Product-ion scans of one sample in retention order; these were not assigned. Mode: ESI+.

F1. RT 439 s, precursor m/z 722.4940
383.1278	3
439.1967	15
440.2028	6
495.2612	95
496.2646	28
497.2674	5
551.3268	100
552.3295	37
553.3326	11
607.3901	87
608.3945	41
609.3975	7
663.4563	45
664.4576	20
665.4609	5
685.4382	7
686.4406	2

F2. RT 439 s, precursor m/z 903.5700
209.0514	6
262.2316	16
515.2365	12
547.2622	8
551.3364	6
561.2416	6
565.2467	6
575.2623	56
576.2668	25
577.2639	7
584.2637	12
585.2673	11
591.2601	15
592.2573	7
593.2764	14
607.2589	29
608.2539	16
609.2706	17
622.0286	15
624.2408	6
625.2666	14
626.2782	8
627.2402	6
628.2558	8
629.2612	6
660.2941	9
661.3021	100
662.3073	39
663.3035	7
851.5291	8
871.5328	12
872.5645	9
886.5587	7
901.5579	22
901.6231	7
903.5766	42

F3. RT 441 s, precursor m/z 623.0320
289.9269	4
331.9400	10
351.9467	10
353.9418	4
373.9523	4
393.9599	18
413.9686	12
415.9630	11
455.9823	19
457.9768	7
475.9870	20
477.9837	35
478.9876	4
540.0028	91
541.0051	9
558.0140	32
623.0323	100

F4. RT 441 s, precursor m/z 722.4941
383.1284	3
439.1952	19
440.2033	2
495.2606	99
496.2652	28
497.2679	6
551.3262	100
552.3298	39
553.3291	5
607.3912	83
608.3947	36
609.3982	9
663.4553	44
664.4595	22
665.4623	6
685.4393	7

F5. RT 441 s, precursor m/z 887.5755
515.2393	1
531.2332	1
533.2501	2
534.2571	1
547.2696	1
575.2648	2
576.2691	1
591.2589	1
592.2661	3
593.2780	5
594.2769	3
609.2674	1
610.2762	1
622.0220	1
827.5471	2
828.5498	1
829.5552	1
855.5450	1
870.5728	1
885.5834	1
887.5737	100

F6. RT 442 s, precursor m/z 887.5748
459.2111	1
473.2277	1
515.2422	1
533.2499	2
534.2549	1
575.2639	2
576.2676	1
591.2567	1
592.2666	2
593.2715	4
594.2836	1
609.2687	2
610.2750	1
827.5533	4
828.5525	2
829.5580	1
855.5436	1
869.5592	1
887.5742	100

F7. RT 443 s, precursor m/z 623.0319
289.9252	5
331.9387	10
351.9478	8
353.9438	5
373.9550	4
393.9606	17
413.9679	12
415.9633	10
455.9810	17
457.9785	6
475.9873	19
477.9839	32
540.0029	87
541.0046	12
558.0145	28
623.0320	100

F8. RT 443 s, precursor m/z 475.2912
96.0103	3
115.0386	3
118.0469	3
121.0632	3
123.0449	10
124.0464	4
125.0580	3
137.0603	3
139.0409	4
139.0764	4
165.0183	3
169.0565	6
179.0781	3
213.0931	3
223.1486	3
251.0260	100
252.0311	9
269.0373	4
307.0949	84
308.0976	19
363.1609	65
364.1634	7
381.1734	3
419.2231	4
420.2371	3
473.3374	12

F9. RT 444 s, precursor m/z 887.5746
459.2162	1
460.2134	1
515.2421	1
517.2465	1
531.2349	1
533.2520	1
534.2509	1
575.2612	2
591.2573	1
592.2637	1
593.2430	4
594.2448	2
609.2716	1
610.2622	1
611.2490	2
827.5526	4
828.5568	2
829.5610	1
855.5508	1
885.5629	1
887.5756	100

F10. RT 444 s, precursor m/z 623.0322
289.9262	5
331.9395	9
351.9470	5
353.9442	5
393.9611	17
413.9676	10
415.9643	11
455.9809	13
457.9757	5
475.9883	16
477.9832	31
540.0034	89
541.0045	8
558.0150	30
559.0160	5
623.0322	100

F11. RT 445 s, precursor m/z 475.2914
111.0395	5
123.0413	6
123.0800	7
124.0513	4
137.0600	3
137.0992	3
139.0404	4
147.0803	4
148.0854	3
151.0434	4
163.0381	3
169.0542	4
174.9854	3
179.0764	3
181.0529	3
251.0269	96
252.0308	16
307.0941	100
308.0992	16
313.2569	3
325.1053	5
347.1690	4
363.1616	67
364.1647	17
365.1701	5
404.1857	4
419.2244	6
473.3378	17

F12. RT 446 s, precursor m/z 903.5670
123.0428	2
262.2267	2
476.2557	8
477.2552	3
485.2223	4
503.2415	3
504.2537	3
513.2267	3
516.2372	3
531.2364	16
532.2448	8
545.2411	4
559.2415	6
560.2296	5
561.2444	5
573.2433	3
575.2586	3
582.2473	2
591.2593	100
592.2634	30
593.2731	10
607.2544	3
622.0270	9
623.2632	4
625.2595	2
625.2968	4
823.5264	7
851.5206	7
852.5214	5
853.5215	2
883.5433	35
884.5501	19
885.5504	11
886.5414	3
901.5576	81
903.5643	26

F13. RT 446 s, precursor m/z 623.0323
289.9249	5
290.9100	4
329.9426	3
331.9387	8
351.9481	6
373.9545	3
393.9604	16
395.9605	3
413.9677	10
415.9646	11
455.9821	18
457.9769	5
475.9880	17
477.9827	31
478.9841	4
540.0026	82
541.0055	11
558.0140	30
559.0199	3
623.0327	100

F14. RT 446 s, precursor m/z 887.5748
124.0495	1
459.2160	1
515.2371	1
517.2180	2
533.2141	10
534.2189	3
551.2324	2
552.2315	2
561.2079	2
575.2695	3
591.2640	2
592.2648	2
593.2388	51
594.2399	16
595.2435	3
608.2630	1
609.2648	1
610.2469	3
611.2494	21
612.2570	7
613.2548	2
827.5586	4
828.5515	3
829.5629	1
855.5449	1
871.5540	2
884.5398	1
885.4756	1
885.5671	1
887.5758	100

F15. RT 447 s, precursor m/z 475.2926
97.0245	5
98.9996	3
109.0259	4
111.0396	3
115.0457	3
123.0464	5
123.0791	3
124.0482	5
161.0663	5
174.9876	4
251.0253	79
252.0268	12
307.0935	100
308.0964	17
363.1594	72
364.1637	15
370.1398	3
385.2209	3
419.2218	6
473.3358	8

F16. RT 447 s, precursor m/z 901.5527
175.1032	4
285.2253	4
459.2311	3
476.2362	4
477.2488	5
503.2365	5
504.2434	6
531.2360	19
533.2480	4
545.2689	5
559.2262	4
560.2396	9
561.4373	3
562.4542	3
563.2666	4
565.2366	3
581.2449	5
591.2587	87
592.2625	24
593.2698	6
609.2620	4
622.0208	4
625.2619	8
625.3063	6
823.5245	8
824.5333	7
841.5181	4
851.5157	11
852.5125	4
853.4974	3
883.5452	28
884.5406	17
897.5117	4
898.5005	7
899.5017	6
901.5565	100

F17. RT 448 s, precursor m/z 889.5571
124.0480	5
230.1151	2
239.0764	2
515.2430	2
517.2186	2
518.2144	3
533.2115	15
534.2196	10
551.2247	7
552.2260	4
561.2148	6
562.2081	3
575.2639	4
576.2627	2
577.2654	2
592.2662	5
593.2386	100
594.2431	35
595.2476	13
609.2426	2
610.2387	10
611.2520	41
612.2557	20
613.2563	5
622.0285	3
809.4445	3
827.5390	2
828.5469	3
871.5565	3
887.5739	66

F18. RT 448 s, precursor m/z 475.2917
93.0267	3
95.0022	4
109.0253	8
121.0642	7
122.0676	3
123.0425	5
124.0499	6
147.0824	5
151.0432	3
155.0744	7
169.0549	5
195.0765	3
251.0261	100
252.0303	14
269.0406	6
307.0936	97
308.0965	18
309.0929	3
319.2493	3
325.1058	3
348.1256	4
363.1605	47
364.1620	22
419.2269	3
473.3421	6

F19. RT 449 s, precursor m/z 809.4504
101.0189	3
115.0380	3
123.0449	3
124.0489	6
163.0519	2
183.0331	2
184.0453	8
185.0445	2
270.9692	3
273.1639	2
279.0995	3
285.2232	4
347.2052	3
363.1555	2
551.3239	4
555.2147	9
557.2330	2
573.2185	3
579.2261	6
579.2913	3
581.2370	16
582.2303	5
583.1810	2
583.4319	12
585.4481	35
586.4482	12
587.4648	4
663.4471	3
807.4323	14
809.4506	100

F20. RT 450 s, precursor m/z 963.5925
533.2149	5
534.2209	5
549.2430	3
550.2482	3
561.2061	2
593.2419	7
621.2343	100
622.0300	3
622.2388	41
623.2395	8
635.2452	2
653.2610	18
654.2639	8
899.5341	3
931.5698	2
932.5800	4
963.5966	15

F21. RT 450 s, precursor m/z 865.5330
124.0503	3
207.1000	3
459.2061	2
533.2509	16
534.2578	8
590.2488	3
591.2568	3
592.2668	36
593.2747	100
594.2789	35
595.2820	9
637.4798	3
865.5327	17

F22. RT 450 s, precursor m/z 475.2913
97.0222	9
109.0633	4
123.0431	6
124.0510	9
133.0662	3
137.0591	5
147.0848	7
185.0932	3
251.0269	100
252.0298	16
269.1150	5
292.0543	4
307.0944	75
308.0964	10
331.2458	3
363.1614	79
364.1655	26
419.2225	5
473.3408	8

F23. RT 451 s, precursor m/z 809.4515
121.0644	2
144.0134	3
146.1185	4
148.0527	2
150.0586	5
184.0455	7
193.0952	2
197.0593	2
270.9621	3
273.1612	3
275.1848	2
285.2309	2
311.2489	2
347.2051	3
353.2556	6
381.1765	3
555.2181	10
556.2276	6
579.2248	4
581.2340	16
583.2307	2
583.4322	6
584.4377	2
585.4459	24
586.4566	10
587.4693	3
607.3870	3
608.3860	2
663.4562	3
807.4318	6
809.4517	100

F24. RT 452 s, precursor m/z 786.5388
122.0588	41
123.0621	8
124.0498	100
125.0525	7
285.2267	3
311.2416	2
325.2211	5
351.2374	5
439.1967	6
495.2619	33
496.2640	9
551.2483	3
551.3248	39
552.3295	16
553.3348	3
555.2200	9
556.2227	4
559.4308	3
561.4464	64
562.4516	23
563.4551	4
577.2623	4
607.3910	32
608.3951	13
609.3936	2
663.4554	24
664.4601	10
783.4355	26
784.4378	17

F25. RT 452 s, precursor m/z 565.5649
281.2779	14
282.2613	100
283.2657	22
299.2909	16
300.2931	5
309.3116	14
310.2944	94
311.2988	20
327.3224	20
328.3261	5
565.5640	5

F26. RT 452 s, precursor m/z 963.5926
225.1174	2
490.2275	2
533.2213	5
534.2245	7
549.2479	5
561.2203	2
566.2469	3
575.2352	3
593.2436	5
594.2429	3
603.2219	2
621.2346	100
622.0297	8
622.2394	42
623.2460	10
635.2604	2
652.2515	4
653.2642	25
654.2618	6
655.2713	6
899.5383	5
900.5445	4
931.5691	5
932.5601	3
963.5894	10

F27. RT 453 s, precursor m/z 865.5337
95.0424	3
124.0493	11
125.0538	4
165.0836	5
207.0992	14
311.2457	4
376.9749	3
399.2382	5
505.2072	3
531.2341	8
532.2338	4
533.2507	13
534.2629	5
536.2571	3
539.1836	3
553.2406	3
565.2682	3
590.2484	11
591.2563	57
592.2676	39
593.2766	100
594.2796	48
595.2808	7
637.4801	15
638.4800	6
783.4227	3
863.5098	5
865.5323	14

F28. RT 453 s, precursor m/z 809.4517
109.0610	3
131.0465	2
136.0530	2
144.0148	7
145.1005	3
146.1222	6
184.0458	9
185.0444	5
201.0716	2
270.9676	3
285.2249	15
305.0253	3
535.4279	2
555.2181	13
556.2261	6
557.2239	3
577.2697	3
579.2226	4
581.2354	12
582.2446	3
583.2394	4
583.4269	6
584.4318	5
585.4476	34
586.4496	12
587.4582	8
664.4506	2
807.4298	13
809.4493	100

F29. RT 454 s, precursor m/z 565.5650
281.2775	16
282.2618	100
283.2658	20
299.2884	18
300.2914	3
309.3100	14
310.2955	90
311.2972	20
312.3021	2
327.3232	15
328.3280	4
565.5627	5

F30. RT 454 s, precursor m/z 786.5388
122.0586	35
123.0605	4
124.0496	100
125.0531	9
270.9707	2
285.2259	2
311.2420	3
325.2204	4
351.2381	7
352.2453	3
439.1964	7
495.2608	34
496.2646	12
497.2691	2
551.2442	6
551.3254	45
552.3279	19
553.3347	4
555.2173	9
556.2185	3
559.4346	3
561.4470	76
562.4514	29
563.4578	4
577.2635	3
607.3909	44
608.3954	17
609.3989	3
663.4553	26
664.4567	15
665.4631	3
783.4352	30
784.4368	19

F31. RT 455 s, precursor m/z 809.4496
99.0000	2
145.1005	4
146.1238	4
150.0579	3
166.0678	2
184.0429	6
193.0528	3
311.2440	2
347.2036	4
351.2402	4
353.2535	2
495.2635	2
512.2468	2
552.3355	2
555.2208	13
556.2224	6
577.2720	2
578.2596	2
579.2126	2
579.2827	2
581.2322	13
582.2439	4
583.4304	3
584.4367	2
585.4454	17
586.4479	8
587.4648	11
607.3854	4
713.4957	3
807.4354	9
809.4529	100

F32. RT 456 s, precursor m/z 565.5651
123.0426	2
124.0472	3
281.2778	15
282.2616	100
283.2646	26
284.2663	3
299.2899	20
300.2935	5
309.3098	13
310.2955	93
311.2986	22
312.3028	3
327.3235	16
328.3237	5
565.5638	5

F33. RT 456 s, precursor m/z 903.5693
502.2402	2
547.2312	8
548.2384	3
557.2100	3
565.2353	3
575.2262	5
576.2234	3
579.2562	2
589.2437	19
590.2479	8
591.2744	3
605.2360	3
606.2473	4
607.2552	100
608.2604	33
609.2634	8
622.0354	3
623.2501	3
624.2581	11
625.2680	41
626.2700	19
627.2713	4
885.5635	8
886.5659	3
901.5443	2
903.5695	20

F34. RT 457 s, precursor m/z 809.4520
111.0733	3
144.0125	3
145.0979	2
148.0821	2
184.0449	10
211.1828	2
237.1055	2
270.9662	3
285.2280	3
299.1693	2
311.2438	5
347.2137	2
351.2388	7
353.2487	4
495.2619	4
495.4466	2
547.4705	4
555.2170	12
556.2215	4
573.2205	3
575.2408	2
581.2362	14
582.2216	3
583.4440	5
585.4517	22
586.4526	5
587.4645	15
588.4695	7
807.4410	8
809.4542	100

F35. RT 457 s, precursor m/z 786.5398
122.0588	45
123.0607	5
124.0498	100
125.0514	7
230.9715	3
285.2237	4
325.2193	6
351.2393	9
439.1968	4
495.2615	38
496.2671	10
551.2469	6
551.3268	43
552.3308	12
553.3338	4
555.2202	10
556.2208	2
559.4302	4
561.4481	95
562.4512	26
563.4573	5
577.2715	4
578.2653	3
607.3918	36
608.3929	17
609.4000	4
663.4556	24
664.4583	14
783.4354	31
784.4396	15

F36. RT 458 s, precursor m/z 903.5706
547.2267	10
548.2347	6
557.2197	2
575.2231	5
589.2430	20
590.2452	8
591.2496	3
605.2355	3
606.2451	5
607.2547	100
608.2591	36
609.2655	8
623.2504	3
624.2579	10
625.2653	43
626.2689	17
627.2741	4
885.5604	11
886.5662	7
887.5627	3
903.5684	18

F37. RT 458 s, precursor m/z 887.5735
459.2150	6
460.2177	2
473.2284	7
487.2443	3
515.2399	28
516.2436	10
517.2435	2
547.2682	6
548.2685	2
575.2638	100
576.2673	37
577.2732	7
593.2752	6
611.2532	4
869.5618	6
870.5674	4
885.5571	10
887.5702	10

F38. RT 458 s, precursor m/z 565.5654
95.0436	2
109.0606	3
123.0771	3
124.0490	10
133.0643	3
139.0439	3
147.0874	3
152.1196	2
165.0568	2
166.0704	3
281.2776	21
282.2617	94
283.2655	21
284.2677	3
299.2899	20
300.2921	5
309.3101	13
310.2948	100
311.2984	28
312.3010	4
327.3230	21
328.3247	4
333.1920	2
563.3786	4
565.5623	6

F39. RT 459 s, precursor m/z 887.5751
459.2109	5
473.2296	9
474.2304	4
487.2450	5
488.2497	2
515.2405	29
516.2423	12
517.2462	2
547.2681	6
548.2759	2
575.2631	100
576.2662	40
577.2711	7
593.2708	9
594.2790	3
611.2490	8
612.2545	3
869.5599	7
870.5680	4
885.5597	8
887.5731	12

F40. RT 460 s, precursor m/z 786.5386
122.0593	40
123.0595	5
124.0499	100
125.0533	8
248.9850	4
325.2187	5
351.2379	11
439.1948	6
495.2608	29
496.2672	7
551.2500	7
551.3271	41
552.3293	13
553.3358	2
555.2153	7
556.2275	3
559.4326	3
561.4469	87
562.4508	31
563.4553	7
577.2650	5
607.3925	34
608.3931	17
609.3942	4
663.4561	25
664.4604	13
665.4619	2
783.4346	29
784.4406	13

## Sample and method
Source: Pseudo-nitzschia multistriata
Acquired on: impact HD
Material: cells (endometabolome)
Data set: Pseudo-nitzschia multistriata
Tags: Pseudo-nitzschia, Natural Products, Endometabolome, Exometabolome
